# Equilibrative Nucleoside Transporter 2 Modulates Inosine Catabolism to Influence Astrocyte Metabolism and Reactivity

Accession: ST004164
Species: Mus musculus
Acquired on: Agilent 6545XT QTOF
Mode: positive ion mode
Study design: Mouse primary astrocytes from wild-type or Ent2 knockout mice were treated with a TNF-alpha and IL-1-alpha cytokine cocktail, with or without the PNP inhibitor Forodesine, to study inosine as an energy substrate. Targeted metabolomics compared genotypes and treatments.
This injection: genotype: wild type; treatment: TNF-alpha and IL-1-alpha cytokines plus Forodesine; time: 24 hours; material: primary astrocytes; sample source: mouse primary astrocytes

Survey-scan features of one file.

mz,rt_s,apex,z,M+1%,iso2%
695.358,48,6.8e3,1,29,-
654.331,49,1.4e4,1,22,4
854.428,49,9.8e3,1,34,7
637.304,49,1.9e3,1,33,-
59.060,49,6.9e3,-,-,-
581.257,49,5.7e3,1,26,-
617.329,49,5.1e3,-,-,-
589.326,49,2.9e3,1,54,-
554.175,49,2.4e3,1,46,36
444.379,49,2.2e3,-,-,-
531.273,49,2.1e3,1,30,-
559.275,49,2.0e3,-,-,-
464.357,49,1.8e3,1,26,-
543.342,49,1.6e3,-,-,-
548.299,49,1.5e3,1,30,-
576.303,50,5.5e4,1,19,3
434.313,50,5.2e4,1,16,-
491.359,50,2.3e4,-,-,-
463.129,50,4.3e3,1,33,19
371.100,50,4.1e3,1,32,22
223.063,50,3.3e3,1,20,-
297.082,50,2.4e3,1,21,-
502.315,50,1.4e3,-,-,-
393.288,50,5.7e5,1,20,1
376.260,50,2.8e5,1,16,1
398.241,50,1.3e4,1,18,-
473.264,50,5.6e3,1,29,-
415.212,51,4.7e4,1,17,2
432.237,51,1.4e4,1,18,-
135.017,51,6.2e3,-,-,-
119.086,51,4.5e3,-,-,-
135.081,51,1.8e3,-,-,-
370.979,51,2.9e3,-,-,-
721.927,51,2.5e3,-,-,-
487.961,51,1.8e3,-,-,-
723.923,51,1.7e3,-,-,-
288.289,51,1.5e3,-,-,-
230.247,55,3.3e3,-,-,-
368.982,55,2.8e3,-,-,-
258.279,55,2.5e3,-,-,-
273.167,55,1.5e3,-,-,-
215.126,56,2.3e3,-,-,-
98.975,57,3.7e3,-,-,-
137.013,57,1.9e3,-,-,-
261.130,61,2.0e3,-,-,-
224.128,62,4.6e3,1,13,-
118.086,63,2.6e3,-,-,-
181.026,67,2.1e3,-,-,-
195.123,68,6.6e3,1,7,-
239.149,68,5.4e3,-,-,-
217.104,68,4.1e3,1,8,-
283.174,68,2.5e3,-,-,-
133.086,68,2.0e3,-,-,-
227.176,68,1.8e3,-,-,-
366.001,68,1.7e3,-,-,-
187.053,68,1.6e3,-,-,-
312.978,69,1.5e5,1,8,7
344.019,69,2.4e4,1,10,8
298.096,69,4.9e3,1,14,-
136.062,69,1.7e3,-,-,-
227.223,69,1.5e3,-,-,-
122.081,72,1.8e3,-,-,-
102.128,74,1.9e3,-,-,-
143.965,74,1.5e3,-,-,-
157.083,74,2.4e4,1,5,-
134.063,74,2.9e3,-,-,-
97.065,74,1.7e3,-,-,-
387.101,74,1.7e3,1,18,-
81.070,74,1.6e3,-,-,-
88.112,74,1.4e3,-,-,-
108.080,75,4.6e3,-,-,-
107.072,75,2.5e3,-,-,-
77.038,75,2.1e3,-,-,-
120.081,75,2.0e3,-,-,-
162.127,75,2.0e3,-,-,-
106.065,75,1.8e3,-,-,-
178.158,75,1.4e3,-,-,-
231.027,75,1.3e6,1,9,6
199.984,75,4.8e5,1,6,5
122.097,75,4.3e5,1,6,-
156.139,75,1.4e5,1,6,-
174.004,75,7.1e4,1,5,6
136.112,75,4.0e4,1,6,-
253.008,75,4.0e4,1,6,6
142.962,75,3.4e4,-,-,-
116.016,75,2.3e4,-,-,-
116.983,75,1.2e4,1,5,6
84.974,75,5.3e3,-,-,-
386.156,75,4.2e3,1,20,-
74.096,75,3.7e3,-,-,-
114.967,75,3.0e3,-,-,-
144.958,75,2.2e3,-,-,-
180.175,75,1.9e3,-,-,-
372.140,75,1.7e3,-,-,-
116.107,76,4.0e4,1,5,-
142.122,76,3.9e4,1,7,-
58.065,76,1.6e4,-,-,-
150.128,76,9.4e3,1,11,-
121.089,76,4.8e3,-,-,-
164.144,76,4.0e3,-,-,-
268.981,76,2.9e3,-,-,-
152.107,76,2.2e3,-,-,-
154.123,76,2.1e3,-,-,-
148.112,76,2.0e3,-,-,-
237.195,76,1.6e3,-,-,-
192.160,76,1.7e4,1,9,2
198.149,76,2.8e3,-,-,-
100.076,76,2.2e3,-,-,-
170.117,76,2.1e3,-,-,-
91.054,76,1.9e3,-,-,-
79.054,76,1.8e3,-,-,-
138.091,77,5.3e4,1,6,-
119.086,77,2.2e3,-,-,-
70.029,77,1.8e3,-,-,-
130.086,77,1.6e3,-,-,-
96.068,77,1.5e3,-,-,-
195.123,77,1.5e5,1,5,1
239.149,77,1.5e5,1,6,-
283.175,77,7.6e4,1,7,1
217.105,77,5.4e4,1,5,-
229.010,77,3.5e4,1,6,-
388.254,77,3.2e4,1,11,-
133.086,77,2.9e4,-,-,-
123.055,77,2.7e4,1,5,-
227.176,77,2.7e4,1,11,-
432.280,77,2.1e4,1,13,-
300.201,77,1.9e4,1,9,-
261.130,77,1.7e4,1,7,-
187.053,77,1.7e4,-,-,-
327.201,77,1.6e4,1,12,-
83.060,77,1.6e4,1,4,4
111.091,77,1.5e4,1,5,-
230.248,77,1.2e4,-,-,-
476.306,77,1.2e4,1,14,-
332.331,77,9.8e3,-,-,-
202.180,77,9.3e3,-,-,-
97.076,77,8.7e3,-,-,-
212.118,77,8.3e3,-,-,-
367.132,77,8.1e3,-,-,-
520.332,77,7.8e3,1,20,-
459.119,77,7.8e3,1,17,-
177.112,77,7.6e3,-,-,-
305.157,77,6.6e3,-,-,-
564.357,77,5.4e3,-,-,-
312.047,77,4.9e3,-,-,-
228.116,77,4.6e3,-,-,-
258.279,77,4.5e3,-,-,-
371.226,77,4.1e3,-,-,-
213.032,77,3.6e3,-,-,-
345.231,77,3.4e3,-,-,-
100.112,77,3.1e3,-,-,-
608.383,77,2.8e3,-,-,-
143.081,77,2.8e3,-,-,-
244.263,77,2.3e3,-,-,-
196.169,77,2.1e3,-,-,-
461.132,77,2.1e3,-,-,-
652.410,77,2.0e3,-,-,-
349.182,77,1.8e3,-,-,-
247.020,77,1.7e3,-,-,-
277.104,77,1.6e3,-,-,-
249.157,77,1.5e3,-,-,-
153.138,77,1.5e3,-,-,-
312.978,78,1.7e6,1,12,11
344.021,78,6.2e5,1,12,10
366.002,78,1.6e5,1,8,-
89.060,78,5.3e4,1,3,-
125.071,78,4.7e4,1,5,-
402.072,78,2.4e4,1,13,-
157.097,78,1.6e4,1,6,-
151.096,78,1.6e4,-,-,-
286.997,78,1.3e4,1,9,10
381.974,78,8.4e3,1,10,14
257.971,78,8.3e3,-,-,-
347.018,78,4.5e3,-,-,-
108.044,78,3.7e3,-,-,-
347.033,78,3.5e3,-,-,-
59.060,78,3.3e3,-,-,-
80.050,78,3.1e3,-,-,-
147.988,78,3.0e3,-,-,-
82.065,78,3.0e3,-,-,-
115.056,78,2.9e3,-,-,-
461.043,78,2.4e3,1,17,16
348.028,78,2.3e3,-,-,-
400.342,78,2.3e3,-,-,-
159.082,78,2.2e3,-,-,-
502.292,78,2.0e3,-,-,-
99.055,78,1.9e3,-,-,-
140.071,78,1.6e3,-,-,-
255.955,78,1.5e3,-,-,-
131.027,78,1.4e3,-,-,-
343.294,78,1.4e3,-,-,-
298.098,78,2.8e5,1,9,2
136.062,78,5.5e4,1,4,-
173.078,78,1.8e4,-,-,-
453.343,78,2.9e3,-,-,-
316.986,78,2.2e3,-,-,-
119.036,78,2.2e3,-,-,-
163.043,78,1.6e3,-,-,-
130.160,79,1.0e4,1,7,-
117.023,79,4.7e3,-,-,-
82.053,79,2.1e3,-,-,-
259.951,79,2.0e3,-,-,-
111.055,79,7.7e3,-,-,-
282.191,80,1.6e3,-,-,-
253.202,81,3.1e3,1,14,-
132.065,81,1.4e3,-,-,-
175.053,82,3.7e3,-,-,-
226.180,83,7.7e3,-,-,-
266.172,83,3.0e3,-,-,-
174.076,83,1.9e3,-,-,-
181.109,86,7.6e3,1,8,7
386.084,86,2.0e4,1,12,5
224.128,86,3.8e3,-,-,-
81.045,88,6.4e3,-,-,-
167.093,88,9.7e4,1,5,-
139.097,88,4.1e3,1,8,-
314.992,89,3.2e3,1,15,15
100.076,89,1.8e3,-,-,-
86.060,90,1.5e3,-,-,-
128.070,90,1.4e3,-,-,-
134.082,90,1.6e3,-,-,-
284.995,91,2.1e3,-,-,-
132.012,92,2.7e4,1,4,4
150.112,95,1.7e3,-,-,-
118.086,96,2.9e3,-,-,-
200.095,96,1.8e3,-,-,-
143.082,97,1.2e4,1,8,-
125.071,97,9.3e3,-,-,-
126.055,97,1.8e3,-,-,-
82.065,97,1.7e3,-,-,-
201.102,97,1.6e3,-,-,-
150.055,98,2.4e3,-,-,-
108.044,99,1.8e3,-,-,-
109.051,100,2.5e3,-,-,-
136.063,101,5.6e5,1,4,-
119.035,101,1.5e4,1,6,-
92.024,102,1.6e3,-,-,-
144.927,103,2.1e3,-,-,-
138.066,103,2.1e3,-,-,-
106.066,104,3.5e3,-,-,-
58.065,104,3.6e3,-,-,-
128.953,105,3.0e3,-,-,-
99.081,106,4.3e3,1,11,-
150.112,106,1.9e3,-,-,-
116.107,107,8.2e3,1,7,-
448.011,107,2.3e3,1,19,17
152.070,107,1.1e4,-,-,-
268.104,107,9.4e3,1,10,-
98.975,108,1.6e3,-,-,-
114.067,110,1.6e5,1,3,-
112.051,110,2.2e3,-,-,-
98.097,110,4.3e3,-,-,-
112.112,110,3.6e3,-,-,-
215.223,111,3.8e4,1,8,-
227.223,111,3.1e4,1,9,-
84.081,111,2.3e4,1,5,-
158.165,111,1.9e4,1,9,-
146.165,111,1.3e4,1,8,-
203.223,111,1.2e4,1,8,-
129.139,111,1.0e4,1,8,-
72.081,111,4.9e3,1,10,-
127.123,111,4.4e3,1,8,-
141.138,111,4.2e3,1,9,-
115.123,111,2.2e3,-,-,-
86.096,111,1.6e3,-,-,-
121.040,111,7.2e3,1,8,-
89.108,111,7.0e3,-,-,-
159.028,111,4.3e3,-,-,-
103.086,111,1.5e3,-,-,-
139.123,112,2.5e3,-,-,-
127.073,113,5.1e3,-,-,-
182.031,113,1.6e3,-,-,-
137.046,114,1.9e5,1,3,-
110.035,114,2.0e3,-,-,-
246.170,114,1.7e3,-,-,-
231.080,114,1.5e3,-,-,-
239.015,114,1.5e3,-,-,-
154.042,114,2.4e4,1,5,24
119.073,114,2.8e3,-,-,-
149.024,114,2.0e3,-,-,-
201.087,114,1.9e3,-,-,-
141.010,114,1.4e3,-,-,-
200.047,115,3.9e4,1,5,21
52.087,124,1.7e3,-,-,-
177.043,125,6.2e3,-,-,-
88.064,125,3.3e3,-,-,-
105.090,125,3.1e3,-,-,-
232.043,125,2.1e3,-,-,-
340.047,125,2.1e3,-,-,-
287.044,125,2.1e3,-,-,-
141.067,125,1.5e3,-,-,-
285.046,125,3.1e3,-,-,-
283.050,125,1.8e3,-,-,-
179.040,126,5.6e3,-,-,-
338.050,126,2.8e3,-,-,-
230.046,126,1.5e3,-,-,-
150.022,126,1.6e3,-,-,-
181.999,127,1.9e3,-,-,-
183.996,127,1.6e3,-,-,-
233.004,128,1.6e3,-,-,-
149.024,128,1.9e3,-,-,-
136.062,129,1.8e3,-,-,-
83.911,129,1.4e3,-,-,-
155.081,131,1.6e3,-,-,-
98.060,131,1.6e3,-,-,-
216.116,131,1.5e3,-,-,-
217.064,132,1.4e5,1,5,2
186.022,132,2.1e4,1,6,3
201.087,132,2.0e4,1,7,-
100.022,132,1.4e4,1,5,7
114.037,132,1.3e4,1,5,4
185.075,132,7.0e3,1,9,-
160.042,132,3.3e3,-,-,-
185.038,132,2.9e3,-,-,-
199.054,132,2.9e3,-,-,-
223.069,132,2.1e3,-,-,-
187.089,132,1.9e3,-,-,-
58.995,132,1.7e3,-,-,-
56.050,132,1.4e3,-,-,-
203.049,132,4.6e4,1,6,3
146.027,132,8.4e3,1,6,5
225.030,132,5.5e3,1,9,-
172.006,132,4.9e3,1,7,-
99.055,132,4.9e3,-,-,-
144.065,132,1.9e3,-,-,-
140.016,132,1.6e3,-,-,-
273.175,133,8.7e4,1,9,2
137.046,133,3.8e4,1,4,-
120.081,133,1.9e4,1,7,-
230.132,133,1.2e4,1,10,4
232.154,133,2.2e3,-,-,-
103.054,133,2.0e3,-,-,-
135.030,134,1.4e3,-,-,-
166.086,134,2.5e3,1,12,-
334.052,135,3.0e4,1,10,5
187.071,135,4.1e3,-,-,-
356.034,135,3.7e3,1,14,9
147.988,135,1.5e3,-,-,-
188.070,136,5.4e3,1,14,-
159.091,136,2.4e3,-,-,-
247.074,136,1.5e3,-,-,-
152.057,137,1.3e4,-,-,-
271.085,137,5.0e3,1,11,-
110.071,137,2.2e3,-,-,-
182.055,137,3.7e3,-,-,-
357.133,138,2.5e3,-,-,-
379.115,140,2.1e3,1,20,-
291.070,141,4.5e3,1,13,-
307.044,141,1.7e3,-,-,-
260.070,141,9.8e3,1,10,-
282.052,141,2.8e3,-,-,-
97.076,141,2.4e3,-,-,-
117.066,142,2.7e3,-,-,-
284.067,142,3.8e4,1,7,3
262.086,142,3.1e4,1,8,3
244.075,142,2.5e4,-,-,-
214.017,142,1.8e4,1,7,3
130.050,142,1.2e4,1,5,-
245.060,142,1.1e4,-,-,-
231.043,142,1.1e4,1,7,-
84.045,142,7.5e3,1,5,-
227.048,142,7.0e3,1,8,-
116.016,142,6.2e3,1,5,-
300.041,142,3.2e3,1,11,13
133.043,142,2.9e3,-,-,-
303.185,142,1.9e3,-,-,-
103.086,142,1.8e3,-,-,-
196.006,142,1.4e3,-,-,-
116.107,143,4.9e3,-,-,-
147.077,143,3.4e3,-,-,-
185.038,143,1.6e3,-,-,-
112.051,143,8.2e3,-,-,-
138.091,144,4.5e3,-,-,-
109.076,144,1.5e3,-,-,-
139.097,144,2.6e3,-,-,-
242.099,144,2.0e3,-,-,-
220.118,145,4.0e3,1,13,-
81.045,145,1.6e3,-,-,-
98.975,145,1.4e3,-,-,-
500.137,146,3.7e3,1,19,11
128.953,146,2.4e3,-,-,-
282.119,147,1.6e3,1,17,-
189.033,147,3.9e3,-,-,-
335.106,148,2.9e3,1,18,-
187.071,149,7.2e3,1,10,-
122.081,149,6.0e3,-,-,-
159.168,149,1.8e3,-,-,-
86.096,150,3.0e4,1,5,-
127.123,150,7.3e3,1,8,-
132.102,150,3.8e3,1,9,-
153.010,150,3.4e3,-,-,-
129.010,150,1.9e3,-,-,-
216.042,150,1.1e5,1,5,19
170.037,150,9.3e4,1,5,24
199.016,150,2.8e4,1,6,22
157.005,150,1.4e4,1,6,26
135.068,150,6.8e3,-,-,-
181.005,150,3.7e3,-,-,-
115.123,150,3.2e3,-,-,-
203.049,150,2.9e3,-,-,-
